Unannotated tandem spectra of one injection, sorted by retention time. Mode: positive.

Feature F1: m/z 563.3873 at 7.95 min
mass/charge	Rel. Int.
93.0666	114
109.0645	120
159.1192	149
165.0957	182
170.1606	105
179.1447	120
188.1187	105
207.0901	252
207.1400	698
208.1376	186
209.7880	109
215.1338	103
242.1239	107
249.1317	134
251.1262	808
252.1302	114
261.0977	107
263.1485	120
265.1395	141
266.1122	120
266.1413	229
267.1575	308
293.1560	169
298.0750	149
298.1298	550
299.1485	116
306.0119	138
309.2155	105
325.1794	143
337.3156	103
357.0663	107
405.2810	105
560.4374	308
561.3706	442
561.4562	368
563.3879	1000

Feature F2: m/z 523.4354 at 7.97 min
mass/charge	Rel. Int.
114.1296	143
115.1347	152
139.0780	143
153.1354	158
155.1038	155
159.1130	175
163.1128	393
165.1251	209
180.0616	203
195.1259	175
197.1167	183
209.1173	289
210.1512	146
211.2029	358
216.1569	198
227.1563	221
229.1428	186
237.1875	149
237.2144	175
249.2263	203
267.1664	172
277.1930	341
278.1880	192
278.2095	206
295.2091	401
313.2774	146
353.2081	152
383.2863	135
398.2292	181
465.3199	229
482.3296	149
486.3334	143
507.3802	232
507.4374	189
520.3858	421
521.3342	1000

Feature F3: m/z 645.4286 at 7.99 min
mass/charge	Rel. Int.
87.0462	162
115.0783	185
117.0971	296
149.1208	183
173.1287	197
175.1050	218
207.0980	298
208.1067	244
225.1124	183
248.1236	176
249.0211	216
249.1400	322
266.2409	193
291.1896	993
292.1678	235
292.1975	277
304.1837	162
309.2150	193
333.1372	197
333.2126	559
335.1826	728
340.2899	169
347.2648	162
349.2050	408
351.2139	843
352.2213	164
353.2561	218
363.2888	369
407.3254	195
455.3545	169
506.3432	185
586.4007	214
627.4447	221
643.4392	538
643.5073	162
645.4377	1000

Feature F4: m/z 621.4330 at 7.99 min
mass/charge	Rel. Int.
95.0827	131
133.0961	108
164.0738	142
169.1561	112
170.1060	121
180.1449	115
191.1778	174
207.0978	115
207.1351	1000
208.0986	108
208.1191	110
233.1591	241
245.1787	117
251.1316	135
263.2108	152
263.2326	113
265.1409	216
265.2579	234
266.1280	126
266.1520	161
267.1612	108
268.1656	167
281.1394	126
282.2630	124
298.1495	268
310.2502	124
323.2946	158
336.2057	135
337.2860	128
341.3047	730
365.3309	133
495.3212	110
618.3890	147
619.4482	536
619.5112	147
621.4266	598

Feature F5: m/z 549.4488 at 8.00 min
mass/charge	Rel. Int.
109.1068	226
113.1308	190
121.0949	208
137.1299	199
139.1114	229
162.1354	199
179.1448	379
181.1078	220
187.1240	217
189.0403	202
195.1155	202
209.1486	410
213.1487	220
214.1555	202
227.1573	199
235.1961	208
237.1891	345
237.2136	239
250.1734	202
259.1917	306
267.1640	293
277.1293	190
277.2140	682
278.2271	416
279.2326	217
288.1463	187
295.1923	251
295.2294	1000
296.2216	199
296.2314	199
377.3494	272
411.3582	269
477.2431	220
530.3791	199
532.4015	217
547.3366	364

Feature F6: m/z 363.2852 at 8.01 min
mass/charge	Rel. Int.
361.2612	8
363.2852	1000

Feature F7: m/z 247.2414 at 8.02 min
mass/charge	Rel. Int.
93.0718	846
107.0894	628
135.1177	859
165.1509	1000
181.1164	718

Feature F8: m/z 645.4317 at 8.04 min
mass/charge	Rel. Int.
116.0834	96
117.0951	129
161.1104	95
164.0698	115
195.1647	102
207.0995	327
209.0777	161
221.1126	121
235.0794	101
249.1454	463
289.1793	98
291.1548	172
291.1944	1000
291.7157	121
296.2422	109
312.2274	135
331.2000	108
333.1646	299
333.2050	370
335.1807	274
336.1908	123
337.1974	129
349.2053	102
351.1684	148
351.2111	334
373.2231	92
375.1754	95
382.1945	179
403.2492	101
417.3261	109
510.3875	92
512.3302	126
629.4717	118
643.3630	169
643.4459	377
645.4283	627

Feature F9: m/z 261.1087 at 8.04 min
mass/charge	Rel. Int.
121.8460	74
163.1570	53
193.1163	31
193.1947	71
217.1950	53
243.1970	52
261.1086	1000

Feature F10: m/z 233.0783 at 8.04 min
mass/charge	Rel. Int.
156.0906	24
233.0746	1000

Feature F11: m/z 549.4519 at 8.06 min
mass/charge	Rel. Int.
83.0899	184
95.0864	189
107.0808	182
113.0893	197
133.1060	139
150.0934	154
161.0663	154
173.1248	187
177.1239	144
179.1444	187
189.1195	232
195.1332	432
211.2179	154
219.2185	212
236.1871	151
240.1499	197
253.1620	217
265.1414	220
267.1400	144
277.2146	581
278.1958	354
282.2550	162
293.2313	154
295.2202	1000
321.2820	280
339.2945	184
348.2385	169
377.2625	151
377.3325	591
378.3403	240
381.1660	149
528.4654	146
531.4322	167
547.3408	164
547.3753	278
547.4108	202

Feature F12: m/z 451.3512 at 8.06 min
mass/charge	Rel. Int.
99.0489	564
99.0782	511
161.1108	338
177.1679	835
184.0764	436
185.1337	526
187.1355	331
189.1604	481
193.1278	451
201.1654	1000
202.0818	474
203.1618	436
215.1725	752
217.2091	406
226.1248	519
229.1574	331
241.2017	316
243.1584	421
261.1773	391
277.2127	684
278.2250	278
287.2088	376
307.2872	421
310.2297	519
334.7084	376
337.0848	286
337.1956	331
350.2765	391
365.8955	286
391.2282	549
403.3140	308
410.3311	286
431.2826	361
431.3500	639
432.3574	293
449.3335	955

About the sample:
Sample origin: Homo sapiens
Acquired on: maXis
Study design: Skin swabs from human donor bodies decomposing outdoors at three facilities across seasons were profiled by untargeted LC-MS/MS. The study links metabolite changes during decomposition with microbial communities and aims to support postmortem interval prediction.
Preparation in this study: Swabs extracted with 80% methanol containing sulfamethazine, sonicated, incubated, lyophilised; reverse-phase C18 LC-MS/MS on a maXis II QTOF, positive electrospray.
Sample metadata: treatment: decomposition of donor body outdoors; extract: 80% methanol; clinical group: deceased; method: reverse phase C18, positive ESI, maXis II; material: skin swab
Dataset: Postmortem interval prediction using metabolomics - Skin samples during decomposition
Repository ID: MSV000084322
